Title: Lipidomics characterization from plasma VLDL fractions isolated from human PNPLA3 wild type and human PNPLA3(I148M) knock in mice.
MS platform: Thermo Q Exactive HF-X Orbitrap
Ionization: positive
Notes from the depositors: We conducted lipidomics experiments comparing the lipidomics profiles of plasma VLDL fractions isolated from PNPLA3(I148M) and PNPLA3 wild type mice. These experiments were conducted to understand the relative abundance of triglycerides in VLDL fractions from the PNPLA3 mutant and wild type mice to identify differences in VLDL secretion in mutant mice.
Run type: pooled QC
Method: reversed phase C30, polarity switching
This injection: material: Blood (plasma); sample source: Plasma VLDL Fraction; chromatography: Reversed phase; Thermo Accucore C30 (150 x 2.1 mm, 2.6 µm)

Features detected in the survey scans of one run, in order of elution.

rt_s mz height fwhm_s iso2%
1319 261.258 3.0e5 4 -
1319 313.288 3.0e5 3 -
1319 1042.939 2.9e5 4 -
1319 224.859 2.9e5 10 -
1319 217.195 2.8e5 6 -
1319 723.512 2.8e5 7 -
1319 453.325 2.5e5 60 -
1319 669.628 2.4e5 22 -
1319 244.140 2.2e5 59 -
1319 221.226 1.8e5 6 -
1319 373.183 1.8e5 61 -
1319 269.211 1.7e5 5 -
1320 834.791 1.1e6 5 -
1320 761.655 6.2e5 6 -
1320 331.112 5.1e5 236 -
1320 261.196 2.2e5 41 -
1320 730.655 1.8e5 8 -
1320 361.033 1.8e5 20 -
1320 584.474 1.7e5 14 -
1321 351.330 3.4e5 10 -
1321 305.247 2.8e5 5 -
1321 288.130 2.3e5 23 -
1321 257.115 2.1e5 3 -
1321 667.663 2.0e5 18 -
1322 954.848 7.9e5 7 -
1322 742.650 4.3e5 6 -
1322 397.383 3.7e5 5 -
1322 1001.889 2.7e5 13 -
1322 986.889 2.1e5 60 -
1322 638.628 1.8e5 24 -
1323 325.198 1.8e5 9 -
1323 225.207 1.7e5 10 -
1324 716.634 8.6e5 8 -
1324 886.823 3.4e5 5 -
1325 283.225 1.9e5 18 -
1325 233.079 1.8e5 17 -
1325 909.789 9.5e5 6 -
1325 975.870 8.7e5 6 28
1325 685.436 3.0e5 15 -
1325 365.136 1.8e5 18 -
1326 928.834 9.1e5 6 -
1326 936.844 4.1e5 6 -
1326 399.308 3.4e5 16 -
1326 989.865 1.8e5 9 -
1327 949.855 7.6e5 6 -
1327 443.334 2.0e5 13 -
1327 725.688 1.7e5 12 -
1328 883.774 9.6e5 6 17
1328 1007.867 1.8e5 15 -
1328 272.155 1.8e5 16 -
1329 935.804 2.4e5 11 -
1330 328.254 3.8e5 17 -
1330 406.329 2.7e5 17 -
1330 982.877 2.0e5 5 -
1330 241.096 1.8e5 44 -
1330 369.298 1.7e5 39 -
1331 910.827 8.3e5 5 27
1332 923.841 2.7e5 4 -
1332 207.085 2.6e5 15 -
1332 337.104 2.5e5 19 -
1332 726.611 2.0e5 12 -
1332 344.176 1.9e5 15 -
1332 739.575 1.8e5 14 -
1332 857.758 4.0e5 5 46
1333 408.309 7.7e5 17 -
1333 310.235 4.3e5 15 -
1333 215.079 3.2e5 14 -
1333 443.183 2.7e5 14 -
1333 350.266 2.7e5 14 -
1333 215.126 2.7e5 15 -
1333 457.277 2.2e5 15 -
1333 213.110 2.1e5 16 -
1333 299.110 2.1e5 18 -
1334 680.579 1.8e5 14 -
1335 355.282 6.2e5 16 -
1335 745.657 4.5e5 128 -
1335 413.266 2.7e5 17 -
1336 371.277 6.4e5 17 -
1336 392.314 2.3e5 18 -
1336 415.303 2.1e5 18 -
1338 918.849 5.0e5 8 -
1339 640.604 6.1e5 5 -
1339 455.377 3.0e5 341 -
1339 268.110 5.7e5 260 -
1339 886.823 2.6e5 4 -
1340 892.833 8.1e5 7 21
1340 681.484 4.6e5 10 -
1340 649.593 3.3e5 6 -
1340 219.086 2.5e5 10 -
1340 286.238 2.1e5 124 -
1340 261.196 1.9e5 66 -
1340 361.033 1.8e5 25 -
1341 243.211 1.1e6 5 -
1341 423.345 9.6e5 8 -
1341 257.227 7.5e5 5 -
1341 1017.937 7.2e5 5 36
1341 333.300 7.1e5 12 -
1341 215.180 6.5e5 5 -
1341 658.597 6.3e5 26 -
1341 247.242 5.4e5 5 -
